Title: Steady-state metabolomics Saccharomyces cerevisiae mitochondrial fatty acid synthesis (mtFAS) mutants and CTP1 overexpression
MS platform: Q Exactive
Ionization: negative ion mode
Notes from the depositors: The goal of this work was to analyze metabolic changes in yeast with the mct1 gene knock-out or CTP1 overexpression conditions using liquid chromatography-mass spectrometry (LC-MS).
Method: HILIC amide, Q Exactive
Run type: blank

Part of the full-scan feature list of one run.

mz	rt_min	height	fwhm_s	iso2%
130.993	7.02	1.1e6	2	-
178.062	7.02	1.1e6	16	-
148.063	7.02	7.2e5	2	-
82.041	7.02	1.9e6	5	-
434.204	7.02	6.5e5	6	-
156.057	7.03	3.0e6	11	-
114.937	7.03	1.4e6	1	-
131.041	7.03	6.7e5	6	-
227.094	7.03	6.5e5	8	-
82.030	7.05	2.2e6	3	-
119.037	7.05	7.4e5	2	-
114.937	7.07	1.3e6	4	-
149.072	7.07	1.2e6	9	-
100.934	7.08	2.2e6	1	-
82.041	7.08	2.0e6	2	-
111.000	7.08	1.6e6	2	-
82.030	7.10	2.5e6	4	-
149.055	7.10	6.6e5	8	-
152.083	7.10	5.9e5	15	-
95.025	7.10	3.2e6	35	-
121.041	7.10	3.0e6	18	-
82.041	7.10	2.4e6	2	-
81.046	7.10	1.9e6	11	-
166.062	7.10	1.4e6	10	-
98.025	7.10	1.2e6	7	-
94.005	7.10	1.1e6	1	-
190.062	7.10	8.6e5	11	-
148.063	7.10	8.5e5	4	-
244.985	7.10	8.0e5	2	-
94.030	7.10	8.0e5	8	-
110.025	7.10	7.7e5	1	-
180.078	7.10	7.4e5	11	-
163.052	7.10	6.4e5	2	-
112.041	7.10	5.8e5	7	-
117.046	7.11	1.3e6	24	-
138.031	7.11	8.8e5	5	-
256.120	7.11	8.7e5	4	-
137.072	7.11	8.1e5	23	-
219.089	7.11	8.1e5	18	-
80.002	7.11	7.9e5	4	-
174.983	7.11	2.1e6	2	-
111.000	7.11	1.8e6	1	-
100.934	7.11	1.4e6	2	-
248.973	7.11	1.3e6	1	-
180.990	7.11	1.1e6	2	-
236.979	7.11	8.9e5	2	-
119.037	7.12	7.7e5	6	-
100.934	7.16	3.2e6	1	-
180.990	7.16	1.4e6	1	-
244.985	7.16	1.3e6	1	-
230.986	7.16	1.0e6	1	-
130.993	7.16	9.6e5	2	-
99.926	7.16	7.4e5	4	-
82.041	7.16	2.3e6	3	-
85.004	7.16	1.9e6	9	-
248.973	7.16	1.7e6	1	-
114.937	7.16	1.2e6	5	-
94.005	7.16	9.5e5	1	-
103.015	7.16	7.2e5	1	-
82.030	7.17	3.1e6	2	-
156.057	7.17	3.4e6	4	9
160.052	7.17	3.2e6	26	-
178.099	7.17	2.8e6	22	-
174.067	7.17	2.2e6	14	-
119.062	7.17	2.1e6	11	-
176.083	7.17	1.8e6	11	-
197.083	7.17	1.6e6	24	-
230.105	7.17	1.6e6	5	-
215.094	7.17	1.5e6	14	-
165.078	7.17	1.4e6	3	-
121.060	7.17	1.4e6	22	-
133.060	7.17	1.4e6	21	-
131.062	7.17	1.1e6	5	-
188.083	7.17	1.1e6	5	-
94.041	7.17	1.1e6	2	-
229.109	7.17	1.0e6	13	-
190.099	7.17	9.5e5	2	-
119.037	7.17	9.4e5	2	-
202.099	7.17	8.5e5	4	-
133.057	7.17	8.5e5	2	-
186.067	7.17	8.1e5	4	-
192.078	7.17	7.9e5	5	-
232.120	7.17	7.8e5	2	-
160.088	7.17	7.1e5	10	-
122.073	7.17	7.0e5	8	-
125.072	7.17	6.9e5	2	-
168.057	7.17	6.5e5	2	-
81.046	7.18	2.4e6	4	-
158.073	7.18	2.3e6	5	-
97.041	7.18	1.1e6	23	-
93.046	7.18	6.9e5	13	-
182.989	7.18	2.3e6	2	-
180.990	7.19	1.5e6	2	-
230.986	7.19	1.0e6	2	-
103.017	7.19	7.3e5	3	-
101.000	7.19	7.2e5	6	-
82.041	7.20	2.8e6	3	-
134.073	7.20	2.3e6	18	-
196.972	7.20	1.9e6	2	-
114.937	7.20	1.7e6	1	-
135.057	7.20	1.6e6	23	-
244.985	7.20	1.6e6	3	-
236.979	7.20	1.4e6	1	-
205.966	7.20	9.2e5	2	-
174.983	7.23	2.8e6	1	-
111.000	7.23	2.6e6	1	-
100.934	7.23	2.0e6	1	-
248.960	7.23	1.7e6	1	-
293.127	7.23	9.0e5	1	-
106.030	7.23	6.2e5	2	-
79.940	7.24	8.5e5	3	-
97.913	7.24	7.4e5	2	-
82.041	7.25	3.0e6	1	-
201.078	7.25	2.3e6	10	-
217.109	7.25	1.4e6	26	-
214.110	7.25	1.3e6	5	-
179.094	7.25	8.2e5	15	-
139.052	7.25	7.2e5	34	-
184.071	7.25	6.0e5	2	-
212.094	7.26	3.4e6	17	-
185.083	7.26	3.4e6	25	-
194.974	7.26	3.2e6	1	-
177.078	7.26	3.2e6	24	-
135.068	7.26	3.0e6	17	-
100.934	7.26	2.9e6	1	-
111.000	7.26	2.8e6	1	-
108.057	7.26	2.8e6	5	-
275.011	7.26	2.6e6	1	-
174.983	7.26	2.6e6	1	-
216.089	7.26	2.6e6	17	-
182.989	7.26	2.4e6	2	-
203.094	7.26	2.4e6	30	-
164.083	7.26	2.3e6	28	-
191.094	7.26	2.2e6	15	-
138.068	7.26	2.0e6	7	-
81.046	7.26	2.0e6	2	-
190.074	7.26	2.0e6	17	-
248.960	7.26	1.9e6	1	-
205.073	7.26	1.4e6	15	-
196.972	7.26	1.4e6	1	-
248.973	7.26	1.4e6	2	-
277.009	7.26	1.3e6	1	-
149.083	7.26	1.3e6	2	-
170.073	7.26	1.2e6	4	-
242.105	7.26	1.2e6	4	-
205.110	7.26	1.2e6	6	-
180.990	7.26	1.1e6	2	-
226.110	7.26	1.1e6	2	-
187.099	7.26	1.0e6	6	-
316.948	7.26	9.7e5	1	-
129.046	7.26	9.5e5	8	-
481.241	7.26	9.5e5	5	-
176.094	7.26	9.2e5	11	-
180.973	7.26	8.5e5	2	-
508.241	7.26	7.7e5	4	-
193.073	7.26	7.6e5	5	-
175.099	7.26	6.8e5	2	-
271.131	7.26	6.0e5	6	-
199.099	7.26	1.2e6	2	-
258.100	7.26	9.3e5	4	-
209.083	7.26	7.5e5	2	-
106.004	7.26	6.7e5	2	-
95.062	7.26	6.7e5	7	-
211.082	7.26	6.3e5	2	-
134.040	7.27	6.6e5	10	-
155.037	7.29	2.9e6	8	-
82.030	7.29	2.9e6	7	-
142.041	7.29	2.7e6	22	-
81.046	7.29	1.9e6	3	-
244.120	7.29	8.8e5	15	-
201.098	7.29	6.0e5	5	-
119.037	7.30	1.3e6	4	-
111.000	7.31	1.8e6	2	-
100.934	7.31	1.7e6	2	-
90.013	7.31	5.9e5	4	-
478.192	7.31	7.1e5	2	-
82.041	7.33	2.9e6	3	-
218.105	7.33	1.3e6	14	-
231.100	7.33	7.6e5	15	-
283.131	7.33	7.2e5	5	-
79.940	7.34	6.4e5	6	-
174.983	7.34	2.7e6	1	-
111.000	7.34	2.7e6	2	-
244.985	7.34	1.7e6	2	-
228.089	7.35	2.0e6	24	-
172.071	7.35	1.3e6	22	-
134.040	7.35	7.5e5	3	-
252.089	7.35	5.9e5	2	-
188.094	7.35	3.0e6	5	-
82.041	7.35	2.7e6	3	-
140.047	7.35	1.4e6	17	-
160.071	7.35	1.1e6	20	-
241.121	7.35	9.8e5	17	-
164.066	7.35	8.5e5	6	-
207.089	7.35	7.0e5	10	-
189.090	7.35	6.4e5	4	-
100.934	7.36	1.5e6	2	-
271.095	7.36	9.7e5	11	-
215.058	7.36	9.5e5	11	-
254.105	7.36	8.7e5	12	-
244.084	7.36	8.6e5	10	-
217.084	7.36	7.8e5	10	-
335.137	7.36	7.4e5	4	-
269.079	7.36	6.1e5	4	-
259.131	7.36	5.9e5	3	-
231.089	7.36	5.8e5	9	-
238.093	7.38	7.9e5	2	-
82.030	7.38	2.8e6	4	-
290.116	7.38	1.1e6	4	-
252.089	7.38	6.5e5	9	-
112.052	7.38	6.3e5	16	-
194.974	7.39	2.6e6	2	-
116.935	7.39	7.4e5	3	-
132.021	7.40	1.6e6	5	-
118.044	7.40	7.2e5	5	-
131.041	7.40	2.8e6	6	-
131.045	7.40	2.0e6	22	-
121.056	7.40	1.5e6	9	-
103.018	7.41	8.9e5	8	-
111.000	7.41	3.2e6	1	-
248.960	7.41	1.6e6	3	-
196.972	7.41	1.6e6	2	-
244.985	7.41	1.2e6	7	-
236.979	7.41	1.0e6	5	-
116.935	7.41	8.7e5	2	-
202.977	7.41	6.4e5	5	-
205.966	7.42	8.6e5	3	-
131.041	7.42	3.4e6	2	-
104.026	7.42	1.9e6	17	-
103.017	7.42	6.6e5	2	-
182.989	7.43	3.3e6	1	-
154.996	7.43	7.5e5	4	-
291.111	7.43	2.4e6	7	-
81.046	7.43	1.7e6	6	-
226.093	7.43	1.1e6	7	-
82.041	7.44	3.2e6	2	-
215.105	7.44	1.6e6	5	-
122.056	7.44	1.6e6	7	-
125.036	7.44	1.4e6	17	-
180.990	7.44	1.3e6	3	-
151.063	7.44	1.1e6	7	-
114.934	7.44	1.1e6	10	-
137.047	7.44	9.5e5	11	-
331.142	7.44	6.8e5	6	-
178.074	7.44	6.5e5	7	-
174.983	7.44	2.4e6	4	-
230.986	7.44	1.3e6	3	-
130.993	7.44	1.1e6	6	-
316.948	7.44	8.9e5	4	-
275.011	7.45	2.7e6	3	-
134.060	7.45	2.2e6	12	-
243.100	7.45	2.0e6	7	-
204.089	7.45	2.0e6	22	-
164.047	7.45	1.9e6	17	-
189.042	7.45	1.4e6	6	-
208.063	7.45	1.4e6	11	-
177.042	7.45	1.4e6	11	-
257.116	7.45	1.3e6	4	-
277.009	7.45	1.2e6	3	-
294.111	7.45	1.1e6	2	-
217.073	7.45	1.1e6	7	-
116.934	7.45	9.1e5	2	-
130.029	7.45	8.6e5	7	-
165.042	7.45	8.3e5	11	-
103.031	7.45	7.8e5	6	-
236.069	7.45	7.8e5	12	-
212.077	7.45	6.5e5	7	-
169.016	7.45	6.4e5	7	-
335.137	7.45	6.2e5	6	-
206.068	7.45	5.9e5	15	-
133.041	7.45	3.4e6	35	-
214.074	7.45	3.3e6	17	-
174.079	7.45	3.3e6	17	-
114.937	7.45	2.1e6	9	-
82.030	7.45	2.1e6	2	-
158.055	7.45	2.1e6	13	-
240.100	7.45	1.9e6	7	-
255.100	7.45	1.9e6	7	-
222.079	7.45	1.9e6	5	-
135.020	7.45	1.7e6	7	-
172.052	7.45	1.5e6	12	-
195.068	7.45	1.5e6	7	-
137.036	7.45	1.4e6	20	-
176.058	7.45	1.2e6	7	-
269.116	7.45	1.1e6	7	-
127.052	7.45	1.1e6	9	-
199.082	7.45	1.1e6	7	-
267.111	7.45	1.0e6	9	-
118.045	7.45	9.6e5	5	-
179.058	7.45	8.8e5	7	-
281.115	7.45	8.7e5	4	-
119.049	7.45	8.5e5	11	-
213.053	7.45	7.6e5	2	-
185.071	7.45	7.2e5	12	-
188.047	7.45	6.6e5	7	-
283.095	7.45	6.0e5	4	-
265.103	7.45	5.9e5	6	-
160.063	7.46	2.7e6	13	-
230.068	7.46	1.4e6	11	-
238.074	7.46	1.1e6	4	-
123.068	7.46	9.9e5	10	-
224.069	7.46	9.7e5	5	-
148.071	7.46	7.8e5	17	-
359.148	7.46	7.2e5	6	-
358.153	7.46	6.7e5	1	-
164.058	7.46	6.4e5	6	-
329.127	7.46	5.9e5	3	-
182.989	7.47	3.0e6	1	-
77.014	7.47	1.0e6	10	-
247.073	7.47	6.0e5	4	-
148.063	7.47	2.9e6	7	-
162.079	7.47	2.8e6	7	-
119.037	7.47	1.5e6	14	-
232.084	7.47	1.2e6	8	-
81.046	7.47	1.2e6	2	-
152.047	7.47	1.2e6	15	-
211.063	7.47	7.6e5	11	-
122.040	7.47	6.3e5	13	-
109.942	7.48	1.7e6	7	-
135.949	7.48	1.1e6	4	-
91.013	7.48	1.0e6	4	-
180.032	7.48	7.6e5	11	-
167.037	7.48	1.3e6	12	-
156.032	7.48	1.1e6	4	-
132.034	7.48	1.0e6	3	-
248.069	7.48	7.7e5	7	-
182.989	7.49	3.0e6	1	-
194.974	7.49	2.7e6	2	-
82.030	7.49	2.2e6	2	-
111.000	7.49	2.1e6	1	-
174.042	7.49	1.5e6	8	-
134.040	7.49	1.4e6	4	-
79.030	7.49	1.4e6	14	-
317.127	7.49	1.4e6	2	-
175.026	7.49	1.3e6	9	-
96.009	7.49	9.4e5	18	-
129.034	7.49	9.2e5	3	-
194.047	7.49	8.5e5	3	-
257.079	7.49	7.7e5	3	-
160.015	7.49	7.6e5	10	-
128.026	7.49	7.1e5	6	-
118.927	7.49	6.7e5	10	-
224.077	7.49	5.9e5	11	-
187.026	7.49	5.8e5	4	-
101.000	7.49	1.0e6	5	-
284.126	7.49	6.4e5	7	-
99.926	7.50	1.3e6	5	-
108.021	7.50	3.4e6	10	-
135.032	7.50	3.2e6	9	-
141.021	7.50	3.1e6	5	-
151.052	7.50	2.8e6	9	-
150.031	7.50	2.8e6	14	-
111.020	7.50	2.7e6	13	-
102.010	7.50	2.5e6	5	-
144.021	7.50	2.3e6	4	-
99.020	7.50	2.1e6	10	-
97.005	7.50	2.0e6	10	-
124.015	7.50	1.8e6	5	-
144.044	7.50	1.7e6	8	-
114.010	7.50	1.5e6	4	-
198.042	7.50	1.4e6	7	-
138.031	7.50	1.2e6	13	-
185.058	7.50	1.1e6	7	-
168.032	7.50	1.1e6	3	-
183.031	7.50	1.1e6	3	-
103.018	7.50	9.2e5	6	-
142.016	7.50	8.5e5	4	-
124.041	7.50	7.9e5	7	-
133.005	7.50	6.2e5	6	-
305.127	7.51	3.1e6	1	-
279.111	7.51	3.0e6	7	-
188.058	7.51	2.9e6	13	-
278.116	7.51	2.9e6	1	-
158.036	7.51	2.9e6	12	-
146.047	7.51	2.7e6	8	-
181.052	7.51	2.7e6	11	-
276.100	7.51	2.6e6	1	-
293.127	7.51	2.5e6	1	-
229.084	7.51	2.5e6	7	-
224.094	7.51	2.5e6	7	-
250.085	7.51	2.5e6	7	-
201.090	7.51	2.3e6	17	-
185.047	7.51	2.3e6	7	-
241.084	7.51	2.2e6	3	-
251.105	7.51	2.2e6	3	-
212.058	7.51	2.2e6	7	-
82.041	7.51	2.2e6	2	-
226.085	7.51	2.2e6	7	-
303.111	7.51	2.1e6	2	-
199.063	7.51	2.1e6	7	-
197.058	7.51	2.1e6	7	-
115.031	7.51	2.0e6	22	-
249.089	7.51	2.0e6	3	-
240.089	7.51	2.0e6	7	-
226.074	7.51	2.0e6	7	-
123.020	7.51	1.9e6	13	-
254.116	7.51	1.9e6	5	-
176.047	7.51	1.9e6	2	-
253.084	7.51	1.8e6	3	-
262.085	7.51	1.8e6	2	-
